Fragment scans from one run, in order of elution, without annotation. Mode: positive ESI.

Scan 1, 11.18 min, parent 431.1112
60-100% at m/z 195.0360, 237.0832.
5-25% at m/z 116.9685, 431.1098.
0-5% at m/z 134.9792, 152.9901.

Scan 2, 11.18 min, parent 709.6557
60-100% at m/z 709.6607.
25-60% at m/z 59.0631.
5-25% at m/z 550.6265.
0-5% at m/z 384.3700.

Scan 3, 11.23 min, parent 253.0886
60-100% at m/z 116.9684, 195.0365.
25-60% at m/z 59.0629.
5-25% at m/z 134.9785, 253.0893.
0-5% at m/z 88.9377, 114.9525, 152.9899.

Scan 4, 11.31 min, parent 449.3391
60-100% at m/z 59.0628, 449.3325.
25-60% at m/z 195.0370.
5-25% at m/z 59.0883, 195.0655, 254.0938, 255.0013, 255.0881.
0-5% at m/z 239.1121.

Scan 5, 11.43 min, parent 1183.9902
60-100% at m/z 429.3725, 1183.9915.
25-60% at m/z 445.3665.
0-5% at m/z 430.3791, 503.4180.

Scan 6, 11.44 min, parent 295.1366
60-100% at m/z 195.0357, 237.0827.
25-60% at m/z 116.9678.
5-25% at m/z 134.9779.
0-5% at m/z 152.9887, 295.1373.

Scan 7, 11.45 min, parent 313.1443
60-100% at m/z 91.0550, 149.0224.
25-60% at m/z 205.0858, 313.1431.
5-25% at m/z 59.0636, 104.9980, 105.0299, 226.9851, 269.0359, 269.0460, 296.1949, 296.2200.
0-5% at m/z 65.0385, 144.9904, 181.0602, 222.1244, 227.0014, 255.2057, 271.9370.

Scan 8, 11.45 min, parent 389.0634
60-100% at m/z 195.0362.
25-60% at m/z 116.9677.
5-25% at m/z 371.0540, 389.0645.
0-5% at m/z 134.9781.

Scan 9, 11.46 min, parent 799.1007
60-100% at m/z 411.0463.
25-60% at m/z 217.0180, 605.0753.
5-25% at m/z 587.0625, 799.1044.
0-5% at m/z 393.0359.

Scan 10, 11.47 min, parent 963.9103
60-100% at m/z 963.9097.
5-25% at m/z 664.6336, 690.6464.
0-5% at m/z 59.0637, 551.5206, 564.4937, 578.5129, 578.5429, 579.5345, 662.6045, 663.6021, 663.6312, 666.6323, 676.6275, 690.6705, 746.6996, 881.7513, 949.7980, 949.8535.

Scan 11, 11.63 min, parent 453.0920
60-100% at m/z 259.0654.
25-60% at m/z 217.0173, 453.0934.

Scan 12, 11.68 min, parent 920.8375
60-100% at m/z 623.5752, 920.8473.
5-25% at m/z 369.3498, 647.5731, 647.6172.
0-5% at m/z 367.3403, 535.4582, 575.4949, 578.5237, 621.5602, 621.6184, 649.6016, 649.6378, 661.6349, 835.6714, 838.6675.

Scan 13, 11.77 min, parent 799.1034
60-100% at m/z 411.0468.
25-60% at m/z 217.0178, 605.0739.
5-25% at m/z 799.1054.
0-5% at m/z 393.0351, 587.0632.

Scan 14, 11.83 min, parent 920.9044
60-100% at m/z 647.6309, 920.8959.
25-60% at m/z 621.6151.
5-25% at m/z 577.5170, 619.6071, 623.5752, 649.6435, 675.6636, 835.6580, 903.8661.
0-5% at m/z 369.3529, 563.5385.

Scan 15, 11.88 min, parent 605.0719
60-100% at m/z 217.0178, 411.0476.
5-25% at m/z 605.0752.

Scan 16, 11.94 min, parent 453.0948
60-100% at m/z 259.0650.
25-60% at m/z 217.0176, 453.0954.

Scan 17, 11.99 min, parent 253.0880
60-100% at m/z 116.9683, 195.0364.
25-60% at m/z 59.0629.
5-25% at m/z 134.9787, 253.0896.
0-5% at m/z 88.9374, 114.9524, 152.9891.

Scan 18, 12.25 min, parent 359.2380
60-100% at m/z 359.2406.
5-25% at m/z 217.0180, 238.9998, 342.0963.
0-5% at m/z 59.0631, 195.0409, 227.0590, 267.2679, 296.9597, 298.8828, 298.9499, 299.0121, 299.1624, 299.1934, 314.9881, 341.3039, 342.1642.

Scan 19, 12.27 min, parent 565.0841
60-100% at m/z 371.0533.
5-25% at m/z 195.0361, 329.0076, 565.0817.
0-5% at m/z 116.9680, 268.9511, 310.9968, 353.0448.

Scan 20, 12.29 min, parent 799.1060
60-100% at m/z 411.0467.
25-60% at m/z 217.0184, 605.0749.
5-25% at m/z 799.1028.
0-5% at m/z 393.0376, 587.0638.

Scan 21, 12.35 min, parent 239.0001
60-100% at m/z 238.9996.
25-60% at m/z 116.9675, 163.0755, 197.0408.
5-25% at m/z 105.0336, 117.9715, 196.0389.
0-5% at m/z 59.0517, 77.0406, 80.9493, 88.9374, 89.0618, 118.9755, 119.0860, 133.0863, 134.9775, 135.9823, 136.9829, 152.8895, 155.0878, 160.9877, 178.9665, 180.9782, 195.0336, 196.9548, 221.1055, 221.1514, 222.1718.

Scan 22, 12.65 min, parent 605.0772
60-100% at m/z 217.0181, 411.0464.
5-25% at m/z 605.0752.

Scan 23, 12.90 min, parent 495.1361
60-100% at m/z 259.0648.
25-60% at m/z 413.2661, 495.1402.
5-25% at m/z 217.0180, 238.9989, 301.0759, 301.1422.
0-5% at m/z 344.9839, 433.0269, 435.0344.

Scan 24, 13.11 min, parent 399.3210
60-100% at m/z 399.3241.
25-60% at m/z 338.9659.
5-25% at m/z 59.0626, 173.0949, 199.0715, 217.0180, 256.9622, 296.2928, 299.1609, 381.3164.
0-5% at m/z 57.0726, 101.0996, 151.9714, 175.0176, 175.1128, 180.9764, 195.0377, 205.0544, 205.0846, 274.9726, 316.9783, 320.9515, 339.1566, 356.9815, 362.9172, 363.3025, 380.9235, 382.3666.

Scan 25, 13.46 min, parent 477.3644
60-100% at m/z 477.3695.
25-60% at m/z 59.0625.
5-25% at m/z 195.0337, 217.0190, 226.9851, 269.0352, 283.2263, 313.0245, 372.9801, 416.9738, 417.0561, 460.2787.
0-5% at m/z 105.0295, 187.0252, 223.0315, 239.0012, 241.1037, 263.0168, 314.9824, 314.9949, 348.0022, 356.9662, 390.9890, 417.0309, 419.2343, 433.0481, 442.3225, 460.3264.

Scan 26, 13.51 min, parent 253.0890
60-100% at m/z 116.9684, 195.0365.
25-60% at m/z 59.0629.
5-25% at m/z 134.9787, 253.0897.
0-5% at m/z 88.9375, 114.9527, 152.9893.

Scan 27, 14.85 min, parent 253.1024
60-100% at m/z 116.9681, 195.0362.
25-60% at m/z 59.0627.
5-25% at m/z 134.9783.
0-5% at m/z 88.9373, 114.9524, 152.9890.

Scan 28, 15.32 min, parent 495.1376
60-100% at m/z 259.0645.
25-60% at m/z 495.1389.
5-25% at m/z 217.0173, 238.9994, 301.0752, 301.1396, 413.2661.
0-5% at m/z 330.9701, 344.9839, 391.0101, 434.9308, 435.0280.

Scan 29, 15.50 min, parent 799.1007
60-100% at m/z 411.0463.
25-60% at m/z 217.0173, 605.0744.
5-25% at m/z 799.1028.
0-5% at m/z 393.0358, 587.0619.

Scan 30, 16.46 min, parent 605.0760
60-100% at m/z 217.0176, 411.0464.
5-25% at m/z 605.0707.
0-5% at m/z 479.0265.

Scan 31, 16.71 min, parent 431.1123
60-100% at m/z 195.0361, 237.0829.
5-25% at m/z 116.9680, 431.1109.
0-5% at m/z 134.9784.

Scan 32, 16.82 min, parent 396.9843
60-100% at m/z 314.9853, 396.9880.
5-25% at m/z 149.0232, 150.0267, 203.0661, 216.9435, 217.0190, 226.9464, 227.0402, 232.9807, 238.9979, 250.9960, 254.9782, 256.9657, 276.9475, 277.0284, 278.9076, 292.8656, 292.9991, 293.0327, 295.0442, 315.0262, 332.9946, 336.9046, 336.9778, 338.9688, 354.9779, 380.1213.

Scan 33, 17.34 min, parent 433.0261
60-100% at m/z 239.0000.
25-60% at m/z 433.0293.
5-25% at m/z 195.0361, 197.0398, 217.0176, 221.0084, 237.0823, 238.0869, 239.0884, 262.9790, 263.0555, 268.9978, 303.0102, 314.9853, 345.0582, 347.9574, 372.9442.
0-5% at m/z 104.9930, 116.9683, 186.9965, 196.0406, 257.0130, 375.0061.

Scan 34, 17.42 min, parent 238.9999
60-100% at m/z 239.0000.
25-60% at m/z 116.9680, 163.0750, 197.0407.
5-25% at m/z 80.9497, 105.0338, 117.9716, 160.9856, 180.9781, 196.0400.
0-5% at m/z 59.0514, 59.0620, 77.0401, 88.9361, 89.0623, 97.9933, 100.9722, 101.9502, 114.9534, 133.0886, 135.9823, 136.9862, 152.8891, 179.1042, 195.0354, 196.9479, 221.1166, 221.1725.

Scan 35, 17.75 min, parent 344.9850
60-100% at m/z 262.9815, 344.9846.
25-60% at m/z 104.9924.
5-25% at m/z 181.0150, 328.0827.
0-5% at m/z 180.9785, 199.0248.

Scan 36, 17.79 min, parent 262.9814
60-100% at m/z 104.9930, 262.9815.
5-25% at m/z 82.9990, 101.0091, 143.0190, 143.0555, 161.0654, 180.9789, 203.0766, 203.1142, 220.9715.
0-5% at m/z 98.9758, 101.9504, 105.0306, 119.0182, 142.9754, 161.0291, 162.0074, 181.0163, 195.0344, 203.0352, 221.0872.

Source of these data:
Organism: Homo sapiens
Method: positive mode QTOF
Material: fasted plasma
Clinical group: bipolar disorder (type I)
Data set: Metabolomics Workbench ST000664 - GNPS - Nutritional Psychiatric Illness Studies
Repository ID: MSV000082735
